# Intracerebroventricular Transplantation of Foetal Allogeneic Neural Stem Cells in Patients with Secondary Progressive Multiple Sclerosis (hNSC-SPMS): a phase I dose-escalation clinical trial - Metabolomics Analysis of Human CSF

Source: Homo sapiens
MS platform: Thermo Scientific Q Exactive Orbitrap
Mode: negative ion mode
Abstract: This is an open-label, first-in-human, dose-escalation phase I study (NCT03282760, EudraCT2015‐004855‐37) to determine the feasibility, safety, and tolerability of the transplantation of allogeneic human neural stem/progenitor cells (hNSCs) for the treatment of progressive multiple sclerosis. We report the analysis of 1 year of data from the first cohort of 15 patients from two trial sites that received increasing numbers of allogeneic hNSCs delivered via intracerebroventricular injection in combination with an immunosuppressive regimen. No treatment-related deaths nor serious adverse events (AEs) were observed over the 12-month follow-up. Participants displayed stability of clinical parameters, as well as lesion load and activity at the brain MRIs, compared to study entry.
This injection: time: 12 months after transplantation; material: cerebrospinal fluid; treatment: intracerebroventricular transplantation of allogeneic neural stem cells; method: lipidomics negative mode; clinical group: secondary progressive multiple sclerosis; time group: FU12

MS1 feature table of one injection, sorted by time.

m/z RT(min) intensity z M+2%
327.094 2.14 3.6e4 - -
575.088 2.14 2.1e4 - -
478.253 2.14 1.5e4 - -
173.117 2.14 1.2e4 - -
580.362 2.15 3.7e4 - -
600.110 2.15 3.1e4 1 -
281.151 2.15 1.6e4 - -
244.155 2.15 1.4e4 - -
287.994 2.15 1.2e4 - -
293.180 2.16 4.8e4 - -
573.090 2.16 2.8e4 - -
241.119 2.16 1.7e4 - -
142.019 2.16 1.1e4 - -
178.087 2.16 1.4e4 - -
525.041 2.17 3.6e4 - -
662.056 2.17 2.9e4 - -
637.034 2.17 2.6e4 - -
603.057 2.17 2.4e4 - -
434.991 2.17 1.8e4 - -
377.022 2.17 1.3e4 - -
567.296 2.17 1.2e4 - -
635.037 2.18 4.3e4 - -
135.047 2.18 3.1e4 - -
409.236 2.18 1.2e4 - -
430.048 2.18 1.0e4 - -
331.053 2.19 1.3e5 - -
439.069 2.19 1.1e5 1 -
313.043 2.19 7.8e4 - -
425.070 2.19 5.7e4 - -
148.076 2.19 7.6e4 - -
407.086 2.19 5.5e4 - -
220.995 2.19 3.7e4 - -
504.036 2.19 2.4e4 - -
253.217 2.20 9.0e4 - -
283.995 2.20 5.1e4 - -
464.059 2.20 4.0e4 - -
149.059 2.20 2.2e4 - -
477.249 2.21 6.3e4 - -
152.071 2.21 4.1e4 - -
685.115 2.21 3.3e4 - -
192.980 2.21 2.7e4 - -
206.996 2.22 1.3e5 - -
321.063 2.22 1.2e5 - -
507.121 2.22 1.2e5 1 -
221.049 2.22 1.2e5 - -
213.185 2.22 1.1e5 - -
335.569 2.22 1.1e5 - -
243.036 2.22 7.7e4 - -
355.001 2.22 6.9e4 - -
447.081 2.22 6.6e4 - -
501.087 2.22 6.3e4 - -
305.215 2.22 5.3e4 - -
506.052 2.22 5.2e4 - -
133.985 2.22 4.4e4 - -
150.055 2.22 2.2e4 - -
355.999 2.23 1.2e5 - -
261.042 2.23 1.0e5 - -
378.004 2.23 7.4e4 - -
433.030 2.23 5.6e4 - -
242.038 2.23 5.2e4 - -
166.993 2.23 2.2e4 - -
389.879 2.24 1.3e5 - -
164.820 2.24 7.2e4 - -
455.048 2.24 5.5e4 - -
236.977 2.24 4.8e4 - -
235.979 2.24 3.9e4 - -
527.020 2.24 3.5e4 - -
223.677 2.25 6.6e4 - -
165.263 2.25 5.4e4 - -
149.200 2.25 4.5e4 - -
198.113 2.25 4.3e4 - -
143.070 2.25 3.0e4 - -
138.055 2.25 2.9e4 - -
595.101 2.26 1.1e5 1 -
269.151 2.26 7.8e4 - -
137.071 2.26 7.2e4 - -
193.098 2.26 5.1e4 - -
180.102 2.26 5.1e4 - -
211.145 2.26 3.8e4 - -
147.055 2.26 1.6e4 - -
297.244 2.27 8.7e4 - -
299.259 2.27 6.1e4 - -
284.162 2.27 3.8e4 - -
197.093 2.27 3.2e4 - -
135.055 2.27 1.9e4 - -
202.029 2.27 6.3e4 - -
279.233 2.27 5.4e4 - -
203.029 2.27 5.3e4 - -
284.974 2.27 4.4e4 - -
655.068 2.27 3.7e4 - -
220.996 2.27 3.2e4 - -
155.082 2.27 2.5e4 - -
283.166 2.29 1.1e5 - -
493.070 2.29 9.8e4 - -
221.129 2.29 4.4e4 - -
199.133 2.29 4.4e4 - -
407.265 2.29 3.8e4 - -
376.024 2.29 3.7e4 - -
167.090 2.29 3.1e4 - -
215.009 2.29 2.9e4 - -
204.026 2.29 2.8e4 - -
204.114 2.29 2.7e4 - -
127.086 2.29 2.0e4 - -
179.056 2.29 5.6e4 - -
250.156 2.29 2.3e4 - -
450.061 2.30 8.4e4 - -
391.020 2.30 8.2e4 - -
526.091 2.30 5.3e4 - -
196.097 2.30 2.6e4 - -
242.221 2.31 3.7e4 - -
143.107 2.31 3.4e4 - -
377.021 2.31 2.4e4 - -
152.082 2.31 1.8e4 - -
164.821 2.31 1.1e5 - -
152.967 2.31 1.0e5 - -
470.088 2.31 1.0e5 - -
580.070 2.31 5.8e4 - -
211.046 2.31 5.2e4 - -
263.009 2.31 5.0e4 - -
239.140 2.31 2.3e4 - -
225.185 2.31 2.1e4 - -
169.034 2.32 9.8e4 - -
193.035 2.32 8.8e4 - -
137.071 2.32 8.6e4 - -
207.087 2.32 8.6e4 - -
225.061 2.32 8.4e4 - -
147.029 2.32 7.5e4 - -
185.154 2.32 6.7e4 - -
153.002 2.32 5.3e4 - -
182.082 2.32 5.2e4 - -
377.039 2.32 4.8e4 - -
504.036 2.32 4.6e4 - -
433.102 2.32 3.0e4 - -
280.982 2.33 6.0e4 - -
435.066 2.33 5.6e4 - -
281.980 2.33 4.5e4 - -
168.019 2.33 3.6e4 - -
136.972 2.33 3.5e4 - -
234.125 2.33 2.9e4 - -
228.124 2.33 2.7e4 - -
216.123 2.33 2.1e4 - -
132.044 2.33 1.8e4 - -
179.019 2.33 7.1e4 - -
301.144 2.33 3.2e4 - -
213.025 2.33 3.1e4 - -
152.005 2.34 1.2e5 - -
457.064 2.34 8.2e4 - -
463.328 2.34 6.1e4 - -
506.015 2.34 5.6e4 - -
248.140 2.34 3.6e4 - -
188.128 2.34 3.6e4 - -
282.986 2.34 3.4e4 - -
431.088 2.34 3.4e4 - -
1025.698 2.34 2.8e4 - -
157.061 2.34 2.0e4 - -
579.071 2.35 1.3e5 - -
602.089 2.35 1.3e5 - -
429.046 2.35 1.2e5 - -
305.964 2.35 1.1e5 - -
511.007 2.35 1.0e5 - -
244.997 2.35 9.7e4 - -
274.972 2.35 8.6e4 - -
359.048 2.35 8.6e4 - -
821.117 2.35 7.8e4 1 -
731.066 2.35 7.2e4 - -
302.023 2.35 7.2e4 - -
287.045 2.35 6.8e4 - -
527.020 2.35 6.4e4 - -
488.108 2.35 5.5e4 - -
453.092 2.35 5.2e4 - -
306.961 2.35 5.1e4 - -
517.031 2.35 4.8e4 - -
151.987 2.35 4.0e4 - -
227.165 2.35 3.6e4 - -
539.093 2.35 3.2e4 - -
237.044 2.35 3.0e4 - -
186.113 2.35 2.9e4 - -
152.985 2.35 2.5e4 - -
208.976 2.36 8.8e4 - -
507.139 2.36 7.4e4 - -
505.017 2.36 6.9e4 - -
255.658 2.36 5.6e4 - -
154.946 2.36 5.5e4 - -
655.068 2.36 5.1e4 - -
284.992 2.36 4.7e4 - -
507.014 2.36 4.1e4 - -
604.087 2.36 3.5e4 - -
297.153 2.36 3.2e4 - -
238.969 2.36 2.8e4 - -
149.200 2.37 9.0e4 - -
490.999 2.37 7.5e4 - -
565.018 2.37 4.1e4 - -
345.033 2.37 3.8e4 - -
388.863 2.37 3.0e4 - -
279.172 2.37 2.1e4 - -
203.029 2.39 4.0e4 - -
177.102 2.39 2.5e4 - -
371.120 2.40 5.0e4 - -
143.106 2.40 2.2e4 - -
358.993 2.42 8.6e4 - -
